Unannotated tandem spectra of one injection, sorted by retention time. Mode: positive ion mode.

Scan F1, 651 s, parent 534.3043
productMz:60.0824; y:3
productMz:71.0747; y:3
productMz:86.0983; y:17
productMz:104.1089; y:53
productMz:475.2286; y:2
productMz:534.3029; y:100

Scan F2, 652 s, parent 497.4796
productMz:57.0716; y:5
productMz:60.0825; y:20
productMz:61.0858; y:4
productMz:71.0747; y:7
productMz:86.0983; y:60
productMz:87.1016; y:14
productMz:98.9862; y:3
productMz:104.1090; y:97
productMz:105.1123; y:28
productMz:125.0018; y:36
productMz:184.0761; y:100
productMz:185.0797; y:26
productMz:314.2817; y:3
productMz:479.3383; y:5

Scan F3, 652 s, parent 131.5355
productMz:69.0716; y:5
productMz:86.0618; y:4
productMz:86.0983; y:100
productMz:88.0061; y:10
productMz:97.0115; y:12
productMz:111.0222; y:5
productMz:115.9659; y:3

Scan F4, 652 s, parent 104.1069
productMz:58.0668; y:26
productMz:60.0825; y:20
productMz:86.0624; y:1
productMz:96.9543; y:2
productMz:98.0243; y:1
productMz:104.1090; y:100

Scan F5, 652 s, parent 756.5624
productMz:60.0825; y:14
productMz:71.0747; y:8
productMz:86.0983; y:56
productMz:104.1089; y:50
productMz:105.1122; y:3
productMz:125.0018; y:26
productMz:184.0760; y:100
productMz:282.9599; y:4
productMz:308.9758; y:10
productMz:368.0503; y:7
productMz:380.0497; y:3
productMz:496.3465; y:29
productMz:497.3496; y:8
productMz:756.5668; y:42

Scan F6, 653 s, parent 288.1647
productMz:56.9666; y:45
productMz:57.0715; y:33
productMz:71.0872; y:15
productMz:86.0982; y:55
productMz:104.1089; y:81
productMz:112.9928; y:27
productMz:131.0036; y:36
productMz:150.0399; y:38
productMz:169.0480; y:62
productMz:178.0533; y:18
productMz:184.0761; y:100
productMz:268.1524; y:29
productMz:277.1583; y:30
productMz:288.1639; y:52

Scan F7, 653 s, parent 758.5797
productMz:60.0825; y:8
productMz:71.0747; y:3
productMz:86.0983; y:36
productMz:125.0018; y:23
productMz:184.0761; y:100
productMz:758.5796; y:62

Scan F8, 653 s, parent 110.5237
productMz:78.0005; y:8
productMz:87.0059; y:100
productMz:88.0060; y:7
productMz:96.0112; y:15
productMz:97.0114; y:4

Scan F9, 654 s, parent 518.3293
productMz:57.0716; y:3
productMz:60.0824; y:3
productMz:71.0745; y:2
productMz:71.0874; y:2
productMz:86.0983; y:13
productMz:104.1089; y:52
productMz:146.9839; y:13
productMz:313.2779; y:8
productMz:459.2544; y:17
productMz:518.3291; y:100

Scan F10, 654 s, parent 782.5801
productMz:60.0825; y:8
productMz:71.0747; y:4
productMz:86.0983; y:39
productMz:98.9860; y:3
productMz:104.1089; y:3
productMz:125.0018; y:24
productMz:184.0760; y:100
productMz:782.5798; y:60

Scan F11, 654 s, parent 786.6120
productMz:60.0825; y:8
productMz:71.0747; y:4
productMz:86.0983; y:38
productMz:98.9860; y:3
productMz:104.1090; y:4
productMz:125.0019; y:24
productMz:184.0761; y:100
productMz:185.0798; y:4
productMz:786.6091; y:61

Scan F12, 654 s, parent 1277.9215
productMz:60.0825; y:10
productMz:71.0747; y:6
productMz:86.0983; y:40
productMz:98.9861; y:3
productMz:104.1089; y:28
productMz:125.0018; y:23
productMz:184.0761; y:100
productMz:1277.9202; y:34

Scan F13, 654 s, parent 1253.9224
productMz:60.0825; y:10
productMz:71.0747; y:6
productMz:86.0983; y:36
productMz:98.9861; y:3
productMz:104.1090; y:24
productMz:125.0019; y:21
productMz:184.0761; y:100
productMz:1253.9205; y:32

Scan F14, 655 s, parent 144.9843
productMz:62.9308; y:24
productMz:71.0509; y:6
productMz:99.0460; y:26
productMz:103.9572; y:5
productMz:121.9682; y:100
productMz:127.0412; y:7
productMz:144.9843; y:20

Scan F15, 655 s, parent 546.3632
productMz:60.0825; y:15
productMz:71.0747; y:4
productMz:86.0983; y:42
productMz:104.1089; y:70
productMz:125.0018; y:21
productMz:184.0761; y:74
productMz:546.3630; y:100

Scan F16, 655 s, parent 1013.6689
productMz:57.0716; y:4
productMz:60.0825; y:6
productMz:71.0747; y:5
productMz:71.0874; y:3
productMz:86.0983; y:25
productMz:104.1090; y:100
productMz:146.9839; y:18
productMz:313.2782; y:12
productMz:459.2546; y:61
productMz:518.3292; y:7
productMz:1013.6683; y:96

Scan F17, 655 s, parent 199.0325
productMz:55.9361; y:8
productMz:74.0982; y:23
productMz:78.9989; y:7
productMz:97.0096; y:21
productMz:100.0776; y:7
productMz:106.9939; y:35
productMz:125.0046; y:100
productMz:128.9528; y:12
productMz:130.0099; y:7
productMz:146.9634; y:14
productMz:148.0207; y:15
productMz:158.0052; y:43
productMz:158.9634; y:7
productMz:176.0161; y:39

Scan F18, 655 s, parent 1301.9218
productMz:60.0825; y:10
productMz:71.0747; y:7
productMz:86.0983; y:43
productMz:98.9861; y:4
productMz:104.1090; y:29
productMz:125.0019; y:24
productMz:184.0761; y:100
productMz:1301.9214; y:27

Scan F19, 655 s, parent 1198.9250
productMz:60.0825; y:9
productMz:71.0747; y:5
productMz:86.0983; y:38
productMz:98.9861; y:3
productMz:104.1090; y:18
productMz:125.0019; y:23
productMz:184.0761; y:100
productMz:1198.9264; y:40

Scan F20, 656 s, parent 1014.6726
productMz:57.0716; y:5
productMz:60.0825; y:8
productMz:71.0747; y:6
productMz:86.0983; y:27
productMz:104.1090; y:100
productMz:105.1123; y:10
productMz:146.9839; y:18
productMz:184.0760; y:5
productMz:313.2772; y:6
productMz:314.2820; y:4
productMz:459.2546; y:39
productMz:460.2580; y:28
productMz:518.3266; y:4
productMz:1014.6719; y:84

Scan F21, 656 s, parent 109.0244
productMz:67.0559; y:4
productMz:74.9993; y:5
productMz:77.0029; y:8
productMz:78.0007; y:4
productMz:86.0083; y:100
productMz:87.0059; y:53
productMz:95.0135; y:13
productMz:96.0112; y:9
productMz:98.0154; y:18
productMz:109.0244; y:10

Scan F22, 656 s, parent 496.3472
productMz:57.0715; y:3
productMz:60.0825; y:13
productMz:71.0747; y:4
productMz:86.0983; y:39
productMz:104.1090; y:74
productMz:125.0019; y:20
productMz:184.0761; y:80
productMz:313.2778; y:3
productMz:478.3371; y:4
productMz:496.3471; y:100

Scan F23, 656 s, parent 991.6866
productMz:60.0825; y:16
productMz:71.0748; y:5
productMz:86.0983; y:38
productMz:104.1090; y:86
productMz:125.0020; y:17
productMz:184.0762; y:100
productMz:478.3364; y:5
productMz:496.3477; y:5
productMz:991.6865; y:83

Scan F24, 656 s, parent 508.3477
productMz:60.0825; y:13
productMz:71.0747; y:4
productMz:86.0983; y:37
productMz:104.1090; y:74
productMz:125.0019; y:17
productMz:184.0761; y:78
productMz:490.3363; y:3
productMz:508.3470; y:100

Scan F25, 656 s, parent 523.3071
productMz:60.0825; y:10
productMz:71.0747; y:5
productMz:86.0983; y:42
productMz:87.1016; y:8
productMz:104.1090; y:20
productMz:125.0019; y:26
productMz:184.0761; y:100
productMz:185.0797; y:21
productMz:478.3360; y:3
productMz:523.3040; y:14

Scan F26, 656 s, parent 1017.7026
productMz:60.0825; y:9
productMz:71.0748; y:4
productMz:86.0983; y:34
productMz:104.1090; y:33
productMz:125.0019; y:17
productMz:184.0762; y:100
productMz:1017.7024; y:47

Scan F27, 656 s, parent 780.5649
productMz:60.0825; y:10
productMz:67.0560; y:3
productMz:71.0747; y:6
productMz:86.0983; y:49
productMz:98.9861; y:3
productMz:104.1089; y:5
productMz:125.0019; y:26
productMz:146.9840; y:11
productMz:184.0761; y:100
productMz:780.5644; y:89

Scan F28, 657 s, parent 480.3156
productMz:55.0559; y:14
productMz:57.0352; y:7
productMz:57.0716; y:8
productMz:67.0560; y:10
productMz:69.0717; y:18
productMz:81.0717; y:9
productMz:83.0874; y:13
productMz:86.0984; y:7
productMz:95.0875; y:11
productMz:97.1031; y:9
productMz:109.1032; y:6
productMz:121.1032; y:6
productMz:339.2942; y:100
productMz:480.3125; y:47

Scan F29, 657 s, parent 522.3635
productMz:60.0825; y:9
productMz:71.0748; y:3
productMz:86.0983; y:36
productMz:104.1090; y:4
productMz:125.0019; y:21
productMz:184.0761; y:100
productMz:522.3630; y:62

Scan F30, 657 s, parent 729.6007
productMz:60.0825; y:8
productMz:71.0748; y:4
productMz:86.0983; y:36
productMz:104.1091; y:3
productMz:125.0019; y:23
productMz:184.0762; y:100
productMz:729.6011; y:58

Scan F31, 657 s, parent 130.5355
productMz:56.0512; y:7
productMz:67.9366; y:7
productMz:78.9988; y:12
productMz:84.0463; y:70
productMz:84.0826; y:78
productMz:85.0088; y:38
productMz:85.0860; y:5
productMz:93.0380; y:6
productMz:94.0140; y:6
productMz:97.0096; y:100
productMz:108.0246; y:26
productMz:111.0223; y:6
productMz:120.0256; y:44
productMz:125.9632; y:8

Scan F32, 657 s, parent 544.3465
productMz:55.0560; y:5
productMz:60.0826; y:3
productMz:67.0560; y:4
productMz:69.0717; y:7
productMz:81.0717; y:4
productMz:83.0873; y:6
productMz:86.0983; y:25
productMz:95.0875; y:5
productMz:104.1090; y:14
productMz:125.0019; y:5
productMz:146.9839; y:29
productMz:184.0760; y:20
productMz:339.2942; y:13
productMz:544.3458; y:100

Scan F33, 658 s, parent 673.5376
productMz:60.0825; y:8
productMz:71.0748; y:3
productMz:86.0983; y:38
productMz:104.1089; y:5
productMz:125.0019; y:25
productMz:184.0762; y:100
productMz:673.5378; y:54

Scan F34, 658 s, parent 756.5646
productMz:60.0825; y:9
productMz:71.0747; y:4
productMz:86.0983; y:37
productMz:98.9861; y:3
productMz:104.1089; y:4
productMz:125.0018; y:22
productMz:184.0761; y:100
productMz:756.5634; y:56

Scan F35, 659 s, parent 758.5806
productMz:60.0825; y:8
productMz:71.0747; y:3
productMz:86.0983; y:33
productMz:125.0018; y:20
productMz:184.0761; y:100
productMz:758.5797; y:65

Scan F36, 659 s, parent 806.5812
productMz:60.0825; y:9
productMz:71.0748; y:4
productMz:86.0983; y:44
productMz:98.9861; y:4
productMz:125.0018; y:27
productMz:184.0761; y:100
productMz:806.5802; y:74

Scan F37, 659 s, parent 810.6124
productMz:60.0825; y:9
productMz:71.0747; y:5
productMz:86.0983; y:41
productMz:98.9860; y:4
productMz:104.1089; y:4
productMz:125.0018; y:25
productMz:184.0761; y:100
productMz:810.6113; y:57

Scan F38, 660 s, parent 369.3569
productMz:67.0560; y:9
productMz:69.0717; y:9
productMz:81.0717; y:21
productMz:83.0873; y:8
productMz:93.0718; y:9
productMz:95.0875; y:22
productMz:105.0717; y:8
productMz:109.1030; y:17
productMz:119.0877; y:7
productMz:133.1032; y:8
productMz:135.1188; y:13
productMz:147.1191; y:20
productMz:161.1347; y:15
productMz:369.3568; y:100

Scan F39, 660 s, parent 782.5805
productMz:60.0825; y:9
productMz:71.0747; y:4
productMz:86.0983; y:39
productMz:98.9861; y:3
productMz:125.0019; y:24
productMz:184.0761; y:100
productMz:782.5801; y:73

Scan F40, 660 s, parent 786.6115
productMz:60.0825; y:8
productMz:71.0748; y:4
productMz:86.0983; y:38
productMz:125.0019; y:23
productMz:184.0762; y:100
productMz:185.0797; y:4
productMz:786.6093; y:60

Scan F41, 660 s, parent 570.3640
productMz:60.0825; y:17
productMz:71.0748; y:5
productMz:86.0983; y:46
productMz:98.9861; y:3
productMz:104.1090; y:73
productMz:125.0019; y:24
productMz:184.0761; y:78
productMz:552.3497; y:3
productMz:570.3637; y:100

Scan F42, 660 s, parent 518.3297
productMz:57.0715; y:4
productMz:60.0824; y:3
productMz:71.0747; y:2
productMz:71.0873; y:3
productMz:86.0982; y:14
productMz:95.0872; y:2
productMz:104.1089; y:53
productMz:146.9837; y:15
productMz:313.2784; y:8
productMz:459.2543; y:18
productMz:518.3290; y:100

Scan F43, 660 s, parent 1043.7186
productMz:60.0825; y:7
productMz:71.0747; y:3
productMz:86.0983; y:33
productMz:104.1089; y:6
productMz:125.0018; y:19
productMz:184.0761; y:100
productMz:1043.7181; y:37

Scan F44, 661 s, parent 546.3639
productMz:60.0825; y:12
productMz:71.0748; y:4
productMz:86.0983; y:43
productMz:98.9861; y:3
productMz:104.1090; y:50
productMz:125.0019; y:23
productMz:184.0761; y:98
productMz:546.3625; y:100

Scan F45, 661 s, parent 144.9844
productMz:62.9308; y:30
productMz:71.0510; y:7
productMz:99.0460; y:27
productMz:103.9574; y:6
productMz:121.9682; y:100
productMz:127.0409; y:6
productMz:144.9842; y:20

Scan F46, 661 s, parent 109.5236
productMz:78.0005; y:8
productMz:86.0082; y:7
productMz:87.0059; y:100
productMz:96.0112; y:13

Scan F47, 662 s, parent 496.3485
productMz:57.0716; y:3
productMz:60.0825; y:12
productMz:71.0748; y:4
productMz:86.0983; y:38
productMz:98.9860; y:2
productMz:104.1089; y:63
productMz:125.0018; y:19
productMz:184.0760; y:69
productMz:478.3357; y:3
productMz:496.3467; y:100

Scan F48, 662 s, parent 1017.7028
productMz:60.0825; y:9
productMz:71.0748; y:3
productMz:86.0983; y:33
productMz:104.1089; y:30
productMz:125.0018; y:18
productMz:184.0760; y:100
productMz:1017.7021; y:45

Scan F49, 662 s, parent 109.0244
productMz:74.9992; y:4
productMz:77.0028; y:9
productMz:78.0005; y:4
productMz:86.0082; y:100
productMz:87.0059; y:43
productMz:95.0135; y:12
productMz:96.0113; y:5
productMz:98.0154; y:16
productMz:109.0242; y:7

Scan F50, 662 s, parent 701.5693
productMz:60.0825; y:8
productMz:71.0747; y:3
productMz:86.0983; y:38
productMz:104.1090; y:4
productMz:125.0018; y:24
productMz:184.0760; y:100
productMz:701.5685; y:53

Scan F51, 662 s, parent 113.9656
productMz:68.0512; y:52
productMz:69.0717; y:5
productMz:72.0462; y:11
productMz:72.9389; y:100
productMz:86.0618; y:14
productMz:86.0731; y:55
productMz:90.9494; y:23
productMz:91.0029; y:35
productMz:96.0827; y:6
productMz:96.9542; y:10
productMz:100.0078; y:17
productMz:104.0836; y:11
productMz:108.9598; y:7
productMz:113.9653; y:23

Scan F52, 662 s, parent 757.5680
productMz:60.0824; y:9
productMz:71.0747; y:4
productMz:86.0983; y:41
productMz:104.1088; y:5
productMz:125.0018; y:25
productMz:184.0760; y:100
productMz:185.0796; y:7
productMz:757.5691; y:33

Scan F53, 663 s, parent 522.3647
productMz:60.0825; y:8
productMz:86.0983; y:35
productMz:125.0018; y:22
productMz:184.0760; y:100
productMz:522.3629; y:57

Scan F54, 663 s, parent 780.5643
productMz:57.0715; y:3
productMz:60.0825; y:8
productMz:67.0559; y:4
productMz:71.0747; y:6
productMz:81.0717; y:4
productMz:86.0983; y:50
productMz:104.1089; y:3
productMz:125.0018; y:25
productMz:146.9839; y:16
productMz:184.0760; y:100
productMz:780.5634; y:96

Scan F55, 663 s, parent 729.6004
productMz:60.0825; y:8
productMz:71.0747; y:4
productMz:86.0983; y:36
productMz:104.1090; y:4
productMz:125.0018; y:23
productMz:184.0760; y:100
productMz:729.6006; y:57

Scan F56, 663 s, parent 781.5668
productMz:60.0825; y:9
productMz:67.0559; y:4
productMz:71.0748; y:6
productMz:81.0717; y:4
productMz:86.0983; y:49
productMz:87.1013; y:5
productMz:98.9861; y:4
productMz:104.1089; y:6
productMz:125.0018; y:26
productMz:146.9839; y:15
productMz:184.0761; y:100
productMz:185.0795; y:10
productMz:781.5636; y:88

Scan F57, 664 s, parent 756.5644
productMz:60.0825; y:9
productMz:71.0747; y:5
productMz:86.0983; y:40
productMz:125.0018; y:24
productMz:184.0761; y:100
productMz:756.5633; y:66

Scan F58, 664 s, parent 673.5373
productMz:60.0825; y:7
productMz:86.0983; y:39
productMz:104.1090; y:4
productMz:125.0018; y:25
productMz:184.0761; y:100
productMz:673.5377; y:54

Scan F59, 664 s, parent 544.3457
productMz:55.0559; y:5
productMz:60.0825; y:4
productMz:67.0560; y:4
productMz:69.0716; y:5
productMz:71.0748; y:4
productMz:83.0874; y:3
productMz:86.0983; y:22
productMz:95.0874; y:4
productMz:104.1090; y:16
productMz:125.0019; y:5
productMz:146.9839; y:26
productMz:184.0761; y:18
productMz:339.2945; y:13
productMz:544.3456; y:100

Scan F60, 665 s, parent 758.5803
productMz:60.0825; y:8
productMz:71.0747; y:3
productMz:86.0983; y:36
productMz:125.0018; y:22
productMz:184.0760; y:100
productMz:758.5793; y:60

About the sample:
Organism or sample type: Homo sapiens
Study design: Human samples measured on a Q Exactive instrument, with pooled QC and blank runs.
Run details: method: Q Exactive
Data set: data grenoble-08-06-2020-blabla
